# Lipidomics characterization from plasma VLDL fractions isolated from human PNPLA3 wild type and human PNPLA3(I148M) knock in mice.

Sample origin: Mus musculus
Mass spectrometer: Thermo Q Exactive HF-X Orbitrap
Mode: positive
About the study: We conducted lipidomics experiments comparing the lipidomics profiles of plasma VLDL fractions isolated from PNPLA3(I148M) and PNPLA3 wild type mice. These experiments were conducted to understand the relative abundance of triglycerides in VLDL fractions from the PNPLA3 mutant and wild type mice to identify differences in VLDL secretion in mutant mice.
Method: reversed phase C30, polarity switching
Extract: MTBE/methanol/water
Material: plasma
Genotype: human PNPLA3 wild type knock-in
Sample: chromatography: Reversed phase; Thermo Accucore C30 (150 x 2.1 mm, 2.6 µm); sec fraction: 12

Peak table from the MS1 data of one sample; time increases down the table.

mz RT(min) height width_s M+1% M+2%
726.611 20.09 2.0e5 101 - -
814.715 20.09 1.6e5 71 - -
740.703 20.09 1.4e5 6 - -
207.149 20.09 1.3e5 17 - -
241.155 20.09 1.2e5 7 - -
255.145 20.11 1.8e5 61 - -
275.147 20.11 1.5e5 10 - -
360.180 20.11 1.5e5 23 - -
365.192 20.11 1.4e5 14 - -
392.288 20.11 1.4e5 29 - -
219.124 20.11 1.3e5 6 - -
353.229 20.11 1.2e5 5 - -
311.208 20.11 1.1e5 18 - -
725.688 20.12 1.7e5 27 - -
617.635 20.12 1.7e5 60 - -
994.786 20.14 4.4e5 5 74 -
226.951 20.14 3.4e5 250 - -
843.727 20.14 2.7e5 7 - -
971.787 20.14 2.5e5 13 - -
923.712 20.14 2.5e5 5 - -
341.157 20.14 1.8e5 11 - -
661.661 20.14 1.6e5 32 - -
278.269 20.14 1.4e5 110 - -
249.133 20.14 1.4e5 14 - -
217.120 20.14 1.3e5 9 - -
496.385 20.14 1.3e5 28 - -
518.260 20.14 1.2e5 7 - -
304.121 20.14 1.1e5 9 - -
842.724 20.15 3.1e5 10 - -
453.325 20.15 1.8e5 44 - -
267.157 20.15 1.5e5 11 - -
263.187 20.15 1.4e5 18 - -
331.112 20.17 3.2e5 158 - -
973.727 20.17 3.0e5 5 - -
245.136 20.17 1.4e5 6 - -
202.144 20.20 1.6e5 189 - -
343.154 20.20 1.3e5 12 - -
321.204 20.20 1.2e5 8 - -
341.230 20.20 1.1e5 8 - -
213.171 20.21 2.0e5 355 - -
932.771 20.21 1.9e5 3 - -
313.198 20.21 1.9e5 9 - -
323.145 20.21 1.8e5 180 - -
378.321 20.21 1.8e5 16 - -
281.160 20.21 1.4e5 18 - -
277.202 20.21 1.4e5 5 - -
443.183 20.23 3.5e5 160 - -
293.172 20.23 1.6e5 9 - -
941.700 20.23 1.4e5 5 - -
248.112 20.23 1.3e5 11 - -
257.172 20.23 1.3e5 5 - -
261.196 20.23 1.3e5 7 - -
271.176 20.23 1.1e5 5 - -
823.679 20.24 3.1e5 10 66 -
906.756 20.24 2.9e5 5 63 -
231.120 20.24 1.7e5 25 - -
409.372 20.24 1.4e5 11 - -
313.117 20.25 2.4e5 229 - -
340.332 20.25 1.6e5 30 - -
286.238 20.25 1.4e5 30 - -
335.978 20.25 1.2e5 7 - -
233.154 20.25 1.1e5 10 - -
766.719 20.27 1.7e5 12 - -
252.181 20.27 1.5e5 9 - -
343.246 20.27 1.4e5 6 - -
281.172 20.27 1.3e5 11 - -
475.393 20.27 1.2e5 7 - -
986.889 20.28 2.8e5 115 - -
407.335 20.28 1.7e5 64 - -
915.777 20.31 2.3e5 15 - -
891.684 20.31 2.3e5 6 68 -
880.718 20.31 2.3e5 3 - -
272.186 20.31 1.7e5 56 - -
928.732 20.31 1.6e5 9 - -
252.145 20.31 1.5e5 25 - -
270.156 20.31 1.3e5 7 - -
279.144 20.31 1.3e5 8 - -
325.198 20.33 1.9e5 442 - -
265.133 20.33 1.7e5 10 - -
311.145 20.33 1.4e5 21 - -
325.260 20.33 1.2e5 6 - -
219.086 20.34 2.1e5 79 - -
996.803 20.34 1.9e5 3 - -
420.332 20.34 1.6e5 46 - -
949.726 20.36 2.9e5 4 80 -
271.176 20.36 1.6e5 23 - -
212.176 20.36 1.6e5 64 - -
801.494 20.36 1.5e5 14 - -
320.256 20.36 1.4e5 5 - -
207.149 20.36 1.3e5 18 - -
281.234 20.36 1.3e5 8 - -
243.019 20.36 1.1e5 9 - -
217.120 20.36 1.1e5 10 - -
619.596 20.37 2.8e5 86 - -
215.175 20.37 2.2e5 79 - -
483.272 20.37 2.1e5 84 - -
668.618 20.37 1.6e5 14 - -
255.145 20.39 1.8e5 57 - -
335.219 20.39 1.3e5 17 - -
917.700 20.40 3.5e5 8 56 -
272.155 20.40 3.2e5 177 - -
277.202 20.40 1.3e5 8 - -
224.188 20.40 1.2e5 5 - -
882.756 20.41 2.7e5 8 - -
266.147 20.41 1.6e5 11 - -
378.321 20.41 1.4e5 4 - -
313.198 20.41 1.4e5 4 - -
224.194 20.41 1.4e5 7 - -
392.313 20.43 3.5e5 108 - -
265.202 20.43 1.8e5 234 - -
510.404 20.43 1.6e5 27 - -
214.180 20.43 1.6e5 17 - -
229.105 20.43 1.4e5 4 - -
323.182 20.44 1.7e5 22 - -
221.176 20.46 2.0e5 263 - -
356.285 20.46 1.7e5 14 - -
263.187 20.46 1.6e5 6 - -
444.323 20.46 1.5e5 4 - -
220.106 20.46 1.3e5 4 - -
268.176 20.47 2.5e5 121 - -
202.144 20.47 2.1e5 15 - -
268.140 20.47 1.6e5 16 - -
967.717 20.49 3.2e5 5 59 -
909.775 20.49 2.6e5 3 - -
278.160 20.49 1.6e5 8 - -
392.288 20.49 1.6e5 6 - -
210.085 20.49 1.4e5 13 - -
264.181 20.49 1.3e5 11 - -
832.739 20.50 4.6e5 7 52 -
542.427 20.50 2.4e5 128 - -
725.688 20.50 2.1e5 15 - -
661.662 20.50 1.9e5 21 - -
297.203 20.50 1.8e5 7 - -
252.145 20.50 1.7e5 16 - -
283.187 20.50 1.7e5 25 - -
341.230 20.50 1.7e5 10 - -
217.120 20.50 1.4e5 7 - -
973.867 20.52 3.6e5 8 - -
230.187 20.52 3.4e5 6 - -
988.813 20.52 3.3e5 4 - -
987.813 20.52 2.5e5 4 - -
230.438 20.52 2.5e5 4 - -
891.685 20.52 2.4e5 7 - -
931.917 20.52 2.3e5 4 - -
230.195 20.52 2.2e5 4 - -
740.703 20.52 1.9e5 15 - -
645.665 20.52 1.6e5 15 - -
365.229 20.52 1.3e5 7 - -
974.871 20.53 3.5e5 6 - -
908.770 20.53 2.9e5 7 - -
963.813 20.53 2.9e5 12 70 -
951.888 20.53 2.6e5 4 82 -
287.147 20.53 2.3e5 263 - -
551.241 20.53 2.2e5 81 - -
837.591 20.53 1.9e5 7 - -
452.358 20.53 1.8e5 48 - -
686.657 20.53 1.7e5 13 - -
240.153 20.53 1.5e5 17 - -
972.801 20.55 4.2e5 10 - -
341.157 20.55 1.5e5 17 - -
806.724 20.56 2.2e5 14 - -
229.105 20.56 1.4e5 5 - -
240.108 20.56 1.2e5 5 - -
890.729 20.58 1.3e5 4 - -
863.710 20.59 2.2e5 6 - -
239.080 20.59 2.2e5 46 - -
770.690 20.59 2.0e5 126 - -
365.192 20.59 1.8e5 16 - -
990.866 20.59 1.7e5 8 - -
453.398 20.59 1.5e5 9 - -
429.319 20.59 1.4e5 9 - -
329.157 20.59 1.4e5 6 - -
258.156 20.60 1.7e5 4 - -
311.145 20.60 1.5e5 7 - -
457.277 20.60 1.5e5 4 - -
406.329 20.62 4.0e5 161 - -
344.176 20.62 3.2e5 10 - -
705.591 20.62 2.3e5 23 - -
213.110 20.63 3.5e5 306 - -
414.270 20.63 1.5e5 11 - -
735.637 20.63 1.4e5 10 - -
372.280 20.65 1.9e5 206 - -
220.106 20.65 1.6e5 10 - -
294.939 20.66 2.0e5 109 - -
617.635 20.66 1.9e5 22 - -
268.140 20.66 1.8e5 10 - -
284.295 20.66 1.5e5 17 - -
390.298 20.68 2.3e5 82 - -
257.161 20.68 2.1e5 168 - -
335.219 20.68 1.8e5 4 - -
740.578 20.68 1.7e5 8 - -
965.826 20.68 1.6e5 4 - -
378.321 20.68 1.6e5 6 - -
943.717 20.69 3.1e5 8 62 -
277.141 20.69 2.6e5 290 - -
241.096 20.69 2.6e5 10 - -
954.761 20.69 2.5e5 13 - -
369.350 20.69 2.1e5 46 - -
240.145 20.69 1.8e5 8 - -
283.187 20.69 1.8e5 3 - -
